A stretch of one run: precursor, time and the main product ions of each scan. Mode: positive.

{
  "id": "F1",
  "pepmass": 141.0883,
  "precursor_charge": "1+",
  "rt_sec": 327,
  "peaks": {"76.9274": 999, "78.9680": 989, "80.9451": 962, "122.9102": 728, "95.0071": 484, "92.9404": 483, "122.9463": 440, "90.9789": 438, "108.9758": 303, "75.0024": 248, "69.9819": 236, "79.0145": 234, "109.0246": 229, "55.0539": 194}
}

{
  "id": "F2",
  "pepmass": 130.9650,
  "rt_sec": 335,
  "peaks": {"84.9587": 999, "130.9640": 511, "102.9420": 119, "98.9825": 111, "124.9324": 22, "84.9934": 19}
}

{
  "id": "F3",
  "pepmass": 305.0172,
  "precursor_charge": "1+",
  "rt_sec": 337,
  "peaks": {"197.0115": 999, "287.1279": 941, "169.0174": 550, "215.0207": 305, "150.9700": 203, "198.9896": 191, "82.9820": 126, "84.9959": 124, "268.9158": 113, "258.8824": 90, "204.9057": 87, "261.1254": 76, "250.8987": 74, "96.9952": 74}
}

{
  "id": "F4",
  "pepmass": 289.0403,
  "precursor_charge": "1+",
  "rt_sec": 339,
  "peaks": {"181.0365": 999, "199.0457": 622, "242.9366": 597, "252.9029": 470, "183.0103": 452, "154.9830": 444, "201.0245": 440, "250.9061": 363, "188.9310": 356, "224.9154": 346, "83.0336": 342, "139.0054": 339, "180.9970": 332, "215.8103": 312}
}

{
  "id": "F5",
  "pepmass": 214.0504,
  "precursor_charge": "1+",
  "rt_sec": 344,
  "peaks": {"151.9232": 999, "133.9140": 819, "58.0625": 664, "140.9173": 635, "108.9590": 615, "147.9693": 410, "195.9905": 293, "214.0480": 275, "181.9162": 260, "163.9369": 169, "109.1000": 150, "93.9502": 114, "133.9459": 58, "151.9733": 49}
}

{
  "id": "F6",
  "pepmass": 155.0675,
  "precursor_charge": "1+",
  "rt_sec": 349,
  "peaks": {"95.0077": 999, "92.9932": 360, "90.9021": 285, "62.9817": 177, "90.9771": 153, "84.9567": 147, "122.9250": 107, "136.9286": 102, "123.0043": 99, "118.9215": 99, "60.9846": 89, "74.9330": 82, "76.9967": 79, "118.9090": 66}
}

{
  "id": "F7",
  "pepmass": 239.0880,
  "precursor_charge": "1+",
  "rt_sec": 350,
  "peaks": {"239.0862": 999, "84.9600": 698, "142.9808": 626, "188.9519": 500, "143.0397": 498, "125.0184": 443, "162.9434": 397, "211.0096": 370, "160.9364": 267, "169.9200": 258, "188.8306": 253, "131.0416": 220, "171.0347": 212, "194.9060": 210}
}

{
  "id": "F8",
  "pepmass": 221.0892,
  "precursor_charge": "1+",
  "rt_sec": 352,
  "peaks": {"221.0890": 999, "139.0006": 647, "157.0471": 588, "84.9586": 551, "156.9956": 520, "129.0180": 401, "203.0529": 318, "174.8745": 288, "69.0696": 266, "152.9774": 254, "188.9090": 243, "156.9299": 235, "170.9432": 194, "140.9320": 186}
}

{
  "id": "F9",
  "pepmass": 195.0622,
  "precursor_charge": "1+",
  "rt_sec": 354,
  "peaks": {"84.9589": 999, "135.0436": 113, "145.0023": 113, "195.0645": 102, "164.9057": 75, "75.0453": 69, "133.0463": 68, "132.9664": 65, "158.9263": 59, "119.0038": 57, "163.0143": 54, "74.9284": 54, "138.9643": 53, "133.0005": 52}
}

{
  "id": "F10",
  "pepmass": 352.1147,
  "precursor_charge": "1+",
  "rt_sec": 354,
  "peaks": {"352.1174": 999, "176.9560": 388, "222.0099": 339, "236.0258": 152, "320.1414": 133, "204.0000": 128, "307.0513": 125, "293.0347": 106, "214.1201": 99, "319.0983": 97, "198.9049": 79, "334.8448": 77, "176.1603": 73, "88.0756": 70}
}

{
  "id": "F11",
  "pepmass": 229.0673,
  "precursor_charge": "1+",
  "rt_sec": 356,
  "peaks": {"229.0656": 999, "164.9873": 539, "184.0624": 269, "210.9649": 252, "106.9787": 222, "178.9751": 168, "180.9905": 78, "58.0619": 67, "139.0244": 57, "184.0873": 55, "133.9045": 44, "135.8460": 34, "183.0827": 27, "165.0346": 26}
}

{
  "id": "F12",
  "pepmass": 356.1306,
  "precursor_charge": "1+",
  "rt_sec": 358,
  "peaks": {"338.1218": 999, "282.0586": 952, "356.1315": 452, "292.8912": 138, "264.0472": 102, "292.8599": 99, "338.8687": 89, "166.0454": 89, "87.0810": 76, "244.0636": 58, "328.8747": 55, "295.9134": 48, "164.0382": 47, "228.0950": 42}
}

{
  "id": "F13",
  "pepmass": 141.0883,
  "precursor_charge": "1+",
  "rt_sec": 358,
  "peaks": {"76.9282": 999, "56.9644": 724, "122.9768": 684, "122.9870": 543, "95.0079": 440, "108.9732": 436, "58.0653": 417, "91.0225": 382, "122.9124": 298, "90.8996": 249, "134.9395": 241, "109.0274": 219, "132.0416": 166, "132.1294": 106}
}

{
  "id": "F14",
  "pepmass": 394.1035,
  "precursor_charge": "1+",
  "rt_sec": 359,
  "peaks": {"336.1447": 999, "263.9929": 146, "334.0966": 104, "356.8687": 102, "198.1422": 101, "305.9484": 97, "218.1740": 90, "317.3235": 87, "358.1845": 86, "287.8226": 85, "233.0750": 75, "281.9035": 64, "310.9852": 60, "362.9127": 60}
}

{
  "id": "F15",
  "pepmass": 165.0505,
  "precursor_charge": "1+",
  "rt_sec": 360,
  "peaks": {"88.9685": 999, "100.9320": 653, "56.9421": 413, "86.9529": 355, "103.0145": 203, "68.9812": 193, "101.0098": 162, "146.9572": 91, "132.9019": 83, "136.9307": 67, "88.9980": 67, "102.9682": 66, "133.0261": 64, "165.0538": 64}
}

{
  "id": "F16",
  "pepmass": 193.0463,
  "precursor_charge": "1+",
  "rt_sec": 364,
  "peaks": {"84.9597": 999, "65.0219": 285, "132.8929": 239, "120.9359": 233, "142.9897": 193, "166.0500": 186, "148.9486": 185, "162.9050": 170, "134.9649": 169, "104.9946": 163, "105.0123": 155, "156.9711": 149, "128.9556": 143, "86.9736": 141}
}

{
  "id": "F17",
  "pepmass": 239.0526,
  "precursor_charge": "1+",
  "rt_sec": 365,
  "peaks": {"84.9599": 999, "174.9542": 890, "175.0030": 862, "118.9829": 798, "220.9618": 648, "143.0401": 629, "148.9574": 613, "103.0563": 575, "189.0004": 481, "188.9389": 459, "145.0508": 452, "188.9082": 353, "109.0640": 320, "140.0053": 315}
}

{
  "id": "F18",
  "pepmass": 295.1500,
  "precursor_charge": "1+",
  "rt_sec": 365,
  "peaks": {"162.0392": 999, "88.0207": 334, "244.9742": 194, "85.0272": 181, "84.9579": 180, "235.7697": 123, "186.9079": 123, "258.9492": 109, "230.9559": 96, "242.9841": 96, "253.9673": 86, "242.8766": 86, "82.0623": 84, "281.8268": 83}
}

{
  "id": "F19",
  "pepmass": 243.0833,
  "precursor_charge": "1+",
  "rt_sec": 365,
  "peaks": {"243.0824": 999, "84.9581": 440, "206.9218": 407, "178.8832": 337, "136.9240": 322, "197.0274": 289, "192.9335": 274, "99.9745": 236, "196.9884": 219, "152.1060": 175, "108.9757": 162, "178.9315": 157, "206.8942": 150, "210.8766": 127}
}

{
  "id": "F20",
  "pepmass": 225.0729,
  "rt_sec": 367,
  "peaks": {"225.0726": 999, "192.9366": 97, "207.0171": 86, "192.9653": 26, "206.8843": 26, "206.9442": 21, "178.9140": 19, "193.0015": 14, "193.0142": 7, "193.7919": 6}
}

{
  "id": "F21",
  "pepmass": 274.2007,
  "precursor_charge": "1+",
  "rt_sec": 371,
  "peaks": {"274.2001": 999, "224.9116": 491, "132.0992": 409, "243.0851": 238, "224.9299": 231, "210.8488": 223, "125.0938": 197, "205.1073": 168, "161.9613": 165, "101.0604": 165, "81.0309": 158, "235.9210": 150, "242.9407": 150, "238.8972": 142}
}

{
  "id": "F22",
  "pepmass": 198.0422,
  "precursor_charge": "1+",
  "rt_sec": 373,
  "peaks": {"84.9589": 999, "152.0370": 246, "198.0425": 167, "74.9314": 101, "123.0973": 72, "180.1716": 65, "140.9533": 42, "79.9776": 40, "148.9486": 36, "158.8964": 30, "93.0645": 27, "124.0403": 26, "132.8995": 21, "109.8855": 20}
}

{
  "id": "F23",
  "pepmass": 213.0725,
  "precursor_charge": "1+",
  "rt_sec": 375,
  "peaks": {"84.9583": 999, "119.0081": 469, "171.9322": 429, "108.0575": 338, "180.9737": 296, "83.0840": 291, "163.0162": 281, "177.0312": 258, "213.0691": 238, "162.9041": 229, "133.0015": 221, "194.8989": 212, "55.9329": 203, "152.8762": 187}
}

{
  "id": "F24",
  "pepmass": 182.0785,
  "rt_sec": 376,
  "peaks": {"182.0780": 999, "173.0159": 155, "166.9621": 104, "157.0016": 87, "140.0352": 76, "84.9597": 53, "132.8899": 52, "119.9188": 38, "133.0222": 33, "164.0858": 32, "136.9298": 31, "119.9877": 26, "149.9979": 24, "151.9212": 24}
}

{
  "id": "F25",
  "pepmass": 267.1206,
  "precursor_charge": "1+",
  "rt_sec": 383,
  "peaks": {"267.1196": 999, "179.1036": 764, "209.0771": 492, "136.9319": 477, "205.1194": 412, "216.9388": 371, "203.1005": 341, "90.9790": 277, "203.9260": 247, "234.9053": 247, "216.9776": 245, "197.0389": 231, "221.1121": 223, "221.0130": 220}
}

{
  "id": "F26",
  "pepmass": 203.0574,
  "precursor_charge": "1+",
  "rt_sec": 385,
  "peaks": {"152.9792": 999, "166.9944": 390, "84.9601": 225, "138.9630": 195, "136.9828": 183, "170.9913": 140, "134.9431": 137, "185.0067": 103, "120.9553": 84, "122.9679": 79, "115.0035": 58, "98.9839": 58, "98.9734": 58, "194.1293": 54}
}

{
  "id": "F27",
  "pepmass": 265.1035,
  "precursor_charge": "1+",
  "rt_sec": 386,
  "peaks": {"265.1023": 999, "84.9596": 642, "196.9124": 352, "74.9305": 332, "143.0222": 301, "201.0060": 260, "247.9338": 228, "80.0462": 226, "116.9988": 219, "122.0706": 215, "58.0270": 207, "235.9404": 204, "110.9713": 196, "201.0950": 192}
}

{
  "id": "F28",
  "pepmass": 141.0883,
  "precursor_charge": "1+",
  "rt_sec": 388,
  "peaks": {"96.9266": 999, "79.0124": 831, "76.9246": 739, "90.9770": 526, "58.9523": 411, "54.9842": 381, "109.0202": 328, "70.9807": 264, "56.9909": 232, "118.9352": 231, "122.9448": 219, "123.0631": 83, "76.9449": 53, "79.0353": 30}
}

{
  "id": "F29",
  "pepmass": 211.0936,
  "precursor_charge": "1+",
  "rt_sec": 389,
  "peaks": {"84.9600": 999, "211.0923": 544, "147.1119": 350, "160.9720": 287, "178.9548": 287, "172.9345": 280, "148.9428": 243, "130.8866": 227, "193.1076": 226, "166.9425": 224, "90.9778": 210, "126.0537": 206, "132.8982": 197, "146.9336": 181}
}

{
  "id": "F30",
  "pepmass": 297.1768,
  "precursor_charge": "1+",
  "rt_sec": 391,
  "peaks": {"265.1501": 999, "297.1777": 347, "121.0641": 83, "229.8840": 83, "182.8877": 75, "279.0027": 73, "133.0644": 63, "83.0483": 58, "96.0886": 56, "232.9419": 51, "260.8853": 50, "223.0938": 47, "125.0219": 45, "195.0372": 44}
}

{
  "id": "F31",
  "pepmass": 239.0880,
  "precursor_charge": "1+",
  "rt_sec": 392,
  "peaks": {"239.0875": 999, "188.9093": 536, "156.9131": 468, "205.0106": 459, "206.9817": 438, "162.8903": 410, "125.0219": 405, "206.9093": 376, "220.9106": 348, "132.9897": 319, "193.9585": 300, "143.0443": 227, "169.0066": 193, "100.0340": 171}
}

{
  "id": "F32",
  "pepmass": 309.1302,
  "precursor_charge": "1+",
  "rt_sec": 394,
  "peaks": {"309.1301": 999, "84.9565": 213, "258.9696": 205, "255.8669": 179, "192.9238": 140, "270.9046": 139, "276.9094": 139, "290.9430": 133, "216.8965": 130, "246.8618": 124, "244.8959": 122, "126.9658": 120, "259.0536": 112, "212.9667": 111}
}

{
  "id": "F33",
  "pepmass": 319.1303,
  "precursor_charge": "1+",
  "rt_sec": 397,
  "peaks": {"287.1084": 999, "233.0686": 398, "189.0424": 219, "145.0163": 190, "268.9218": 152, "162.0540": 140, "188.9296": 134, "257.8990": 131, "264.9194": 113, "198.9374": 111, "193.0723": 108, "289.0971": 104, "254.9358": 100, "280.8614": 91}
}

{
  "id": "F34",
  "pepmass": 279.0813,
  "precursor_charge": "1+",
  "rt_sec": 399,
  "peaks": {"279.0822": 999, "228.8999": 453, "217.0970": 349, "101.0093": 282, "86.9931": 259, "242.9408": 241, "232.8425": 222, "216.9331": 195, "135.1150": 176, "233.0736": 152, "260.9530": 150, "232.9301": 119, "247.0089": 98, "218.9406": 95}
}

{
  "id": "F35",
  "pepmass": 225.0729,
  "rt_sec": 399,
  "peaks": {"225.0729": 999, "192.9394": 111, "61.0095": 52, "206.9438": 38, "146.9772": 29, "207.0740": 24, "196.9053": 15, "168.2165": 7, "200.9169": 7}
}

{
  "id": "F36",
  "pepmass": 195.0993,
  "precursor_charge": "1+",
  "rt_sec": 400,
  "peaks": {"84.9591": 999, "147.0202": 143, "116.9836": 94, "149.0071": 91, "151.1186": 87, "122.9658": 79, "59.0620": 78, "142.9511": 73, "136.0482": 70, "86.9541": 70, "148.9566": 66, "107.0453": 47, "137.0563": 47, "163.0858": 46}
}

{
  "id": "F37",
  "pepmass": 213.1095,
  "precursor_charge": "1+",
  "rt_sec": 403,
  "peaks": {"213.1090": 999, "84.9599": 744, "150.9611": 308, "194.9308": 293, "163.0148": 260, "194.9423": 234, "185.9199": 215, "180.9742": 207, "168.9284": 179, "162.9620": 157, "180.9991": 151, "177.0294": 149, "162.9354": 146, "180.9418": 137}
}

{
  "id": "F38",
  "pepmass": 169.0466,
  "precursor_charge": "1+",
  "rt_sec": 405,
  "peaks": {"119.0083": 999, "118.9198": 599, "136.9297": 566, "60.9848": 445, "88.9959": 328, "84.9601": 293, "133.0224": 288, "86.9738": 266, "136.9759": 255, "84.0426": 237, "103.0126": 223, "90.9475": 213, "104.9018": 209, "123.0826": 204}
}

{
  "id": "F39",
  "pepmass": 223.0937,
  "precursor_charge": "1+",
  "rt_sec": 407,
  "peaks": {"172.9377": 999, "172.9565": 840, "223.0919": 658, "84.9601": 630, "156.9701": 624, "190.9434": 614, "97.9877": 604, "69.0701": 544, "71.0461": 488, "205.8962": 458, "147.0262": 450, "186.9505": 447, "122.9694": 383, "129.0173": 368}
}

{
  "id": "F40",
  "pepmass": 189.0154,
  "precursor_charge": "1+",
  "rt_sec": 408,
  "peaks": {"134.9387": 999, "84.9592": 992, "142.9464": 442, "158.9152": 354, "124.9223": 345, "129.0140": 339, "138.9278": 286, "100.9883": 271, "162.0581": 247, "110.0599": 232, "114.9144": 192, "152.9873": 185, "170.9763": 175, "170.9913": 170}
}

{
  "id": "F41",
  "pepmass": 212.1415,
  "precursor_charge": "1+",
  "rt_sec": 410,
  "peaks": {"212.1440": 999, "162.0196": 274, "190.1239": 192, "84.9598": 187, "101.0951": 140, "180.1000": 135, "120.0102": 118, "176.0356": 107, "198.9269": 95, "135.9051": 88, "146.0271": 85, "196.1118": 76, "156.9572": 71, "163.9793": 70}
}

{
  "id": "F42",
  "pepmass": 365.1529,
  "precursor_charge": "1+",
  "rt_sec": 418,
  "peaks": {"365.1545": 999, "321.1210": 212, "233.0695": 158, "277.0949": 89, "189.0404": 86, "347.1687": 85, "333.1513": 79, "245.0971": 58, "215.0581": 57, "142.0564": 51, "301.1203": 43, "346.9482": 31, "229.0650": 29, "295.8820": 28}
}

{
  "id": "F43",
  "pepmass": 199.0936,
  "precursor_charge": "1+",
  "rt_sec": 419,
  "peaks": {"199.0940": 999, "105.0109": 210, "136.9836": 206, "150.9598": 174, "120.9573": 118, "189.9801": 109, "122.9643": 93, "152.9089": 92, "166.9589": 78, "180.9038": 46, "118.9727": 45, "95.0811": 44, "151.0024": 8, "169.1765": 6}
}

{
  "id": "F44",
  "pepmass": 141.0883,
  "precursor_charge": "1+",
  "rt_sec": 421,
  "peaks": {"79.0133": 999, "108.9748": 719, "76.9269": 714, "94.9598": 419, "109.0242": 352, "88.0237": 263, "90.9803": 242, "96.0769": 220, "84.9583": 209, "122.9463": 198, "141.0878": 197, "63.9435": 156, "136.9278": 130, "122.9234": 119}
}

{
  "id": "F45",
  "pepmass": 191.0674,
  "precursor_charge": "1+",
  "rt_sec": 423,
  "peaks": {"116.0315": 999, "160.0532": 766, "84.9586": 735, "145.1022": 645, "56.9416": 559, "135.0909": 503, "143.0321": 503, "154.9684": 466, "103.0133": 419, "56.9664": 410, "172.9352": 395, "152.9038": 275, "128.9375": 247, "115.0313": 244}
}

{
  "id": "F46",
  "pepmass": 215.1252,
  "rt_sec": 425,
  "peaks": {"215.1247": 999, "136.9316": 89, "205.9141": 84, "160.0202": 73, "196.9857": 71, "183.0465": 55, "140.9162": 51, "57.0523": 51, "182.9601": 40, "182.9352": 29, "155.0652": 25, "197.9554": 25, "169.0500": 23, "127.0135": 20}
}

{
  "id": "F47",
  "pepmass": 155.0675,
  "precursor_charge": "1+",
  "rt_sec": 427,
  "peaks": {"95.0088": 999, "90.9033": 642, "90.9785": 319, "124.9635": 255, "76.9963": 227, "122.9291": 184, "92.9909": 115, "124.9852": 77, "75.0019": 75, "122.9536": 64, "91.9039": 60, "62.9792": 58, "90.9457": 56, "56.9631": 56}
}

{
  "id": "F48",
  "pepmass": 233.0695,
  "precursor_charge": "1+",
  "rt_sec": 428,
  "peaks": {"187.0621": 999, "84.9582": 551, "70.9809": 544, "129.0223": 361, "112.9893": 253, "214.9378": 245, "136.9309": 219, "97.9871": 177, "125.0262": 172, "155.0289": 153, "183.0499": 145, "168.9358": 145, "87.0035": 133, "108.9188": 130}
}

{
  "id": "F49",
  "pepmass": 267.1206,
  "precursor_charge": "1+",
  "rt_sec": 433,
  "peaks": {"267.1208": 999, "216.9404": 379, "209.0782": 287, "136.9346": 159, "179.1018": 155, "179.0679": 155, "249.1107": 103, "213.9451": 94, "98.0592": 89, "230.9562": 85, "191.0649": 80, "85.9621": 79, "182.1315": 73, "223.9279": 72}
}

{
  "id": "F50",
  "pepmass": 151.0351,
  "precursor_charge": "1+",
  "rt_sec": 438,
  "peaks": {"103.0151": 999, "133.0249": 421, "119.0101": 414, "86.9553": 326, "86.9636": 284, "101.0070": 238, "84.9583": 213, "83.0087": 133, "93.0120": 105, "100.9304": 100, "139.0064": 94, "60.9870": 79, "84.9732": 74, "68.9813": 74}
}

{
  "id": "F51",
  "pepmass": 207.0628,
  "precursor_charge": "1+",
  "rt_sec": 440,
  "peaks": {"84.9594": 999, "124.9868": 736, "156.9600": 576, "134.9180": 510, "129.0047": 349, "160.8838": 342, "55.0513": 331, "129.0287": 304, "190.8525": 276, "158.9929": 120, "87.0414": 91}
}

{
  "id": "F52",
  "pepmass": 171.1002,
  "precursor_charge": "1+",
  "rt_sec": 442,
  "peaks": {"122.9677": 999, "74.9306": 642, "120.9538": 616, "121.0043": 583, "90.9930": 564, "138.9637": 468, "152.9793": 397, "53.0392": 269, "126.0811": 212, "105.0095": 166, "153.0274": 160, "104.9542": 144, "131.9196": 140, "124.9688": 111}
}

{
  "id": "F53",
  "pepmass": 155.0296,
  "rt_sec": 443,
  "peaks": {"123.0028": 999, "155.0287": 543, "122.9302": 409, "136.9308": 92, "95.0064": 75, "152.8966": 56, "84.9588": 53, "136.9491": 48, "124.9632": 44, "126.9484": 33, "140.9374": 32, "90.9055": 31, "144.9589": 26, "142.9742": 17}
}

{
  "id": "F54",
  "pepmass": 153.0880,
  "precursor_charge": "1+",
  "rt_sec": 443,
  "peaks": {"88.9532": 999, "122.9695": 274, "84.9583": 257, "105.0098": 195, "121.0038": 182, "102.9965": 157, "87.9391": 156, "120.9520": 153, "93.0107": 147, "104.9567": 144, "75.0024": 111, "110.9378": 104, "138.9609": 92, "88.9904": 91}
}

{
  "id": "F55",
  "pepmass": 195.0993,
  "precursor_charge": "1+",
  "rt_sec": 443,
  "peaks": {"84.9595": 999, "138.0649": 230, "130.9640": 124, "83.0487": 102, "142.9451": 97, "148.9554": 97, "109.0361": 76, "76.9282": 66, "110.0676": 64, "167.0555": 63, "80.9465": 61, "130.9477": 61, "70.9787": 60, "150.8710": 56}
}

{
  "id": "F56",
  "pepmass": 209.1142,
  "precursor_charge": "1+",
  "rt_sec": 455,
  "peaks": {"84.9603": 999, "172.9543": 703, "161.0344": 553, "209.1144": 461, "133.0310": 438, "162.9952": 251, "190.8528": 240, "74.9326": 228, "187.1130": 221, "190.9382": 203, "110.9756": 192, "159.0008": 190, "165.8701": 157, "163.0184": 154}
}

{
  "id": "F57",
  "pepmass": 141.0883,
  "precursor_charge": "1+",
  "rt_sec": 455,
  "peaks": {"76.9285": 999, "79.0125": 807, "109.0254": 419, "95.0069": 190, "97.0482": 151, "113.0570": 150, "108.9749": 136, "120.9533": 109, "89.0163": 102, "95.0843": 85, "108.9254": 70, "105.0668": 66, "90.9840": 59, "90.9023": 58}
}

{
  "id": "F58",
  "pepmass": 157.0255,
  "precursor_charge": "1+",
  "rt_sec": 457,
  "peaks": {"92.8987": 999, "92.9799": 468, "92.9913": 436, "124.9250": 394, "111.0441": 293, "97.0978": 283, "126.9648": 261, "74.9284": 243, "122.9159": 233, "57.0680": 230, "111.0823": 183, "55.0514": 166, "93.1208": 98, "97.0632": 95}
}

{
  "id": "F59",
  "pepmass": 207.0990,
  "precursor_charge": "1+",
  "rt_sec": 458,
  "peaks": {"84.9598": 999, "207.0976": 921, "58.9599": 703, "178.9100": 516, "174.9203": 491, "138.9236": 482, "174.9657": 459, "144.9275": 406, "135.0022": 360, "157.0467": 330, "112.9677": 310, "120.0551": 267, "147.0149": 263, "160.0799": 235}
}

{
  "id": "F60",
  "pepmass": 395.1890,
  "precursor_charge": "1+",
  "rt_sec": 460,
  "peaks": {"157.0422": 999, "390.1341": 990, "82.9448": 900, "347.1656": 816, "357.3650": 643, "82.0629": 637, "341.8634": 623, "299.3033": 559, "349.0529": 547, "377.1756": 496, "344.9016": 481, "336.1666": 473, "218.9230": 471, "291.1243": 442}
}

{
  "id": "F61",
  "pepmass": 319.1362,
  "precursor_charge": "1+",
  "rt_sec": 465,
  "peaks": {"319.1355": 999, "268.9152": 194, "86.0943": 85, "180.9041": 76, "122.0568": 71, "317.1271": 69, "243.8691": 65, "282.8446": 65, "210.9537": 60, "250.9246": 59, "112.0461": 56, "222.8672": 51, "87.1016": 49, "119.0457": 48}
}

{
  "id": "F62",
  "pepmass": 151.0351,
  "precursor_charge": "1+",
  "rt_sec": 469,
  "peaks": {"103.0156": 999, "86.9534": 526, "84.9601": 426, "133.0227": 343, "86.9639": 300, "57.0158": 233, "88.9979": 199, "56.9400": 165, "151.0311": 142, "57.0261": 141, "118.9229": 139, "88.9678": 125, "111.9615": 119, "116.9335": 109}
}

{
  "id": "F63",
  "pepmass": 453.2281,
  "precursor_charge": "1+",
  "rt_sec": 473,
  "peaks": {"453.2310": 999, "421.2046": 273, "435.2159": 136, "435.1785": 72, "389.1802": 58, "370.9359": 44, "252.1534": 42, "435.7676": 41, "311.8696": 38, "184.1072": 35, "277.0881": 34, "338.8905": 32, "201.0674": 30, "416.7946": 30}
}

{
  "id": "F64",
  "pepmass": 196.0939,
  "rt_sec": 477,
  "peaks": {"196.0943": 999, "163.9761": 235, "180.0310": 90, "178.0687": 85, "164.0169": 62, "168.0975": 61, "177.9293": 59, "163.9103": 36, "151.0870": 28, "168.9159": 19, "180.0547": 16, "160.0242": 16, "141.9320": 12, "164.0488": 11}
}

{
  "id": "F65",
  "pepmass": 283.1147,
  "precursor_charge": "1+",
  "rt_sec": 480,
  "peaks": {"204.9798": 999, "232.9496": 223, "200.8993": 168, "218.9601": 147, "189.0178": 146, "232.9289": 137, "220.9611": 119, "262.9278": 114, "166.0417": 111, "167.0635": 106, "188.9178": 91, "186.9271": 79, "177.0231": 74, "189.0317": 70}
}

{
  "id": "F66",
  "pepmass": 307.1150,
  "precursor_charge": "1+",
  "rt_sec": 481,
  "peaks": {"307.1166": 999, "157.0167": 109, "58.0649": 88, "232.9033": 80, "154.0155": 79, "172.0644": 74, "185.0021": 73, "54.0019": 71, "109.0280": 68, "215.0459": 63, "244.9112": 60, "214.9265": 59, "290.1374": 53, "189.0005": 52}
}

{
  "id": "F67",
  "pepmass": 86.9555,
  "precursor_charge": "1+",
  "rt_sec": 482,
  "peaks": {"58.9599": 999, "68.9815": 956, "70.9428": 456, "56.9627": 434, "86.9555": 140, "70.9861": 33}
}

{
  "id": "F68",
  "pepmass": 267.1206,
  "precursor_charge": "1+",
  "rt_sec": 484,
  "peaks": {"216.9394": 999, "184.8694": 492, "170.9346": 400, "136.9289": 395, "230.9615": 293, "205.9127": 270, "202.0005": 270, "179.0638": 267, "239.0109": 258, "204.8853": 252, "206.9879": 240, "88.9810": 239, "121.0749": 238, "107.0686": 235}
}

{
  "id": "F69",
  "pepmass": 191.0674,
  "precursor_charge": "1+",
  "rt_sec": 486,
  "peaks": {"84.9594": 999, "159.0643": 570, "172.9912": 489, "98.9873": 393, "148.1090": 367, "172.9310": 285, "59.0467": 233, "176.1307": 232, "153.9201": 219, "113.0074": 190, "86.9702": 175, "128.9425": 170, "161.0565": 135, "152.1243": 92}
}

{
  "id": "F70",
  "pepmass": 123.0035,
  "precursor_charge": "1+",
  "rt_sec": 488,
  "peaks": {"90.9024": 999, "58.9528": 715, "90.9796": 664, "60.9874": 191, "50.9709": 184, "95.0088": 181, "92.9911": 175, "75.0015": 165, "89.9614": 157, "78.9835": 145, "104.9448": 120, "76.9949": 103, "64.9979": 102, "84.9581": 95}
}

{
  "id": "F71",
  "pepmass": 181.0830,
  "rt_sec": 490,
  "peaks": {"181.0825": 999, "116.9860": 347, "149.0118": 309, "84.9598": 102, "162.9905": 76, "162.9357": 39, "102.9721": 28, "152.9013": 25, "164.9881": 24, "171.8847": 23, "142.9023": 15, "172.9133": 10, "74.9313": 9, "135.9151": 5}
}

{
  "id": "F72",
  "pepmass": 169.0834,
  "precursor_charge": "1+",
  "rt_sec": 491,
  "peaks": {"119.0088": 999, "136.9310": 863, "133.0245": 548, "88.9982": 443, "118.9193": 400, "103.0141": 357, "138.9794": 329, "90.9459": 182, "151.0380": 175, "71.0502": 172, "104.9277": 167, "136.9738": 164, "137.0191": 163, "68.9819": 149}
}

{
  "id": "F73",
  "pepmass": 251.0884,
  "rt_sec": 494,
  "peaks": {"251.0878": 999, "219.0135": 163, "214.9523": 108, "218.9733": 87, "218.9420": 71, "214.9185": 59, "244.1050": 58, "219.0520": 56, "219.9080": 48, "187.0005": 39, "200.9988": 27, "191.0296": 26, "187.2391": 26, "201.1657": 24}
}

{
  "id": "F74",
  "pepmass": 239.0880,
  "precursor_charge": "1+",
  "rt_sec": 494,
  "peaks": {"239.0883": 999, "175.0528": 154, "174.9532": 118, "132.8853": 102, "143.0424": 85, "136.9295": 78, "160.9383": 63, "195.0907": 62, "125.0954": 60, "190.9724": 58, "84.9574": 55, "156.8668": 55, "192.9662": 53, "188.9048": 45}
}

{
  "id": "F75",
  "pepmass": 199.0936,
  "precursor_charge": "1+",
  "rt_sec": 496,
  "peaks": {"166.9597": 999, "120.9524": 679, "84.9582": 643, "134.8913": 269, "83.9702": 257, "199.0965": 243, "134.9017": 216, "174.8765": 208, "166.9381": 184, "106.9730": 178, "154.9526": 151, "121.0346": 139, "150.9618": 133, "133.0044": 125}
}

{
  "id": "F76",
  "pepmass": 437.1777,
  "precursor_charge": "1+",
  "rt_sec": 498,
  "peaks": {"437.1790": 999, "409.1763": 154, "381.0399": 105, "83.0479": 100, "188.1452": 98, "260.0704": 82, "325.8478": 81, "139.0694": 58, "365.1464": 57, "204.9541": 49, "301.0260": 38, "382.7644": 34, "321.1103": 33, "400.8315": 32}
}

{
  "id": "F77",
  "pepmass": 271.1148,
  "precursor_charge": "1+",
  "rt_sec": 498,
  "peaks": {"224.9113": 999, "135.0762": 828, "206.8991": 656, "202.9470": 551, "99.0769": 536, "252.9048": 497, "204.9626": 486, "176.0435": 442, "188.9146": 437, "220.9375": 434, "197.0742": 393, "137.0958": 347, "232.9082": 346, "153.0522": 324}
}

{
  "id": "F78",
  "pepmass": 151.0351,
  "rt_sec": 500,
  "peaks": {"151.0346": 999, "133.0264": 496, "118.9789": 219, "86.9543": 216, "132.9586": 168, "87.0064": 158, "119.0070": 130, "135.0541": 123, "109.0623": 101, "122.9480": 98, "120.9911": 86, "123.0117": 85, "116.9859": 80, "94.9365": 74}
}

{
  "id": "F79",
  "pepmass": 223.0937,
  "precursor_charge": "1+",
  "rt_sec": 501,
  "peaks": {"84.9599": 999, "223.0930": 957, "214.8566": 422, "172.9504": 300, "194.9314": 284, "162.9081": 279, "136.0457": 251, "163.0985": 244, "190.9784": 243, "172.9339": 213, "159.0841": 209, "166.9252": 203, "178.9650": 200, "172.9841": 178}
}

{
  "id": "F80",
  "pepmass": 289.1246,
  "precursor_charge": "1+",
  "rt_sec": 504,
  "peaks": {"289.1251": 999, "217.1026": 244, "261.0947": 85, "197.0086": 48, "257.2526": 41, "213.8548": 38, "171.9092": 36, "199.0923": 30, "160.9714": 20, "242.8771": 19, "169.0282": 16, "245.2808": 15, "189.0416": 14, "199.1098": 12}
}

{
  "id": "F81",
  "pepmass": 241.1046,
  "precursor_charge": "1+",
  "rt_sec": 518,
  "peaks": {"241.1022": 999, "125.0441": 215, "208.9372": 171, "175.0531": 148, "190.9648": 137, "194.8830": 127, "84.9583": 118, "172.9309": 97, "59.0482": 94, "181.0421": 84, "224.0616": 83, "188.9367": 68, "65.9632": 68, "159.1132": 61}
}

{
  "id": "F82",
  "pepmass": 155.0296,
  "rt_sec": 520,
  "peaks": {"123.0033": 999, "155.0299": 579, "122.9295": 457, "95.0100": 99, "136.9292": 77, "95.0846": 39, "127.0367": 35, "138.9601": 33, "124.9611": 28, "92.9919": 23, "137.9391": 21, "137.0052": 18, "64.9966": 15, "84.9599": 15}
}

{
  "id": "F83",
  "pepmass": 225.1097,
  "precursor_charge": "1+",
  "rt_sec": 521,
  "peaks": {"128.9447": 999, "174.9523": 909, "209.0506": 880, "112.9896": 799, "191.0355": 790, "160.9756": 682, "84.9566": 673, "178.9582": 603, "219.8812": 594, "162.9121": 532, "151.0237": 453, "204.9490": 437, "178.8996": 399, "55.0538": 323}
}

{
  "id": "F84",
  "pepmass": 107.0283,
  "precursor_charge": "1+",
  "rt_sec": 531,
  "peaks": {"75.0027": 999, "89.0157": 317, "74.9312": 308, "88.9642": 125, "60.9863": 75, "70.9787": 72, "88.9514": 66, "59.0036": 60, "91.0491": 38, "93.0108": 36, "63.0007": 27, "75.0335": 19, "63.0241": 19}
}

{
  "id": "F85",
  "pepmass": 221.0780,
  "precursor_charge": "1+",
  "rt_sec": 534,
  "peaks": {"84.9596": 999, "94.8997": 453, "161.0160": 435, "148.9562": 421, "156.9559": 410, "174.8794": 328, "58.9605": 325, "180.8995": 311, "156.8870": 289, "170.9460": 268, "105.0460": 248, "221.0772": 234, "188.8841": 233, "155.0050": 217}
}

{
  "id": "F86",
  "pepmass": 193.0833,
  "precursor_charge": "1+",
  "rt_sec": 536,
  "peaks": {"84.9597": 999, "131.0088": 628, "161.0162": 395, "66.0177": 390, "132.9900": 342, "183.9007": 334, "142.9490": 285, "132.9029": 268, "128.9616": 241, "160.9858": 240, "172.9314": 237, "71.9504": 219, "147.0014": 182, "146.9345": 169}
}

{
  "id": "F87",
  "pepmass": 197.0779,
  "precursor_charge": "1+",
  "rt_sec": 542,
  "peaks": {"179.0588": 999, "100.9849": 974, "68.9802": 797, "166.0731": 620, "134.8866": 562, "103.0975": 552, "147.0398": 510, "178.9714": 432, "79.0536": 398, "132.9866": 397, "146.9560": 392, "179.1070": 324, "55.0512": 300, "165.0115": 286}
}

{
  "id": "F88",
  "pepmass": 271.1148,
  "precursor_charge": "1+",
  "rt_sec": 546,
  "peaks": {"271.1132": 999, "206.8799": 253, "174.9674": 243, "191.0592": 199, "217.0888": 149, "232.9577": 127, "147.0793": 126, "206.9739": 125, "84.9573": 120, "243.0708": 113, "188.9274": 105, "216.9304": 100, "170.9303": 98, "99.0277": 88}
}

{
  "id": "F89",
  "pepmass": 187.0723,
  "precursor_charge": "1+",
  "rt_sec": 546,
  "peaks": {"84.9597": 999, "138.9805": 869, "136.9288": 841, "72.0781": 755, "151.0235": 706, "118.9648": 557, "85.0159": 545, "71.0485": 493, "82.9819": 477, "140.9232": 302, "168.9867": 251, "151.0496": 94, "57.0680": 46}
}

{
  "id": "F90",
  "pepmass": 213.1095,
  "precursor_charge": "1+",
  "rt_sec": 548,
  "peaks": {"84.9581": 999, "148.9573": 846, "126.9716": 822, "163.0250": 605, "195.0964": 574, "150.0966": 460, "177.0212": 440, "162.9050": 430, "149.0248": 404, "124.0839": 399, "130.9905": 336, "180.9790": 284, "150.9640": 281, "139.0050": 264}
}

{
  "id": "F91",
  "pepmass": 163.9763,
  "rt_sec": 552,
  "peaks": {"163.9762": 999, "131.9512": 513, "113.9378": 280, "133.9669": 141, "118.0920": 135, "115.9685": 126, "103.9576": 110, "146.0112": 104, "146.0434": 79, "88.9672": 73, "147.9944": 70, "84.9566": 69, "90.0617": 61, "150.0354": 60}
}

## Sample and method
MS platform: 6545 Q-TOF LC/MS
Preparation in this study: BALF extracted with chloroform-methanol-water (1:3:1); LC-MS/MS on Agilent 6545 Q-TOF, Poroshell 120 SB-C18 column (2.1x100 mm, 2.7 um), positive mode.
This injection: run type: pooled QC
Project: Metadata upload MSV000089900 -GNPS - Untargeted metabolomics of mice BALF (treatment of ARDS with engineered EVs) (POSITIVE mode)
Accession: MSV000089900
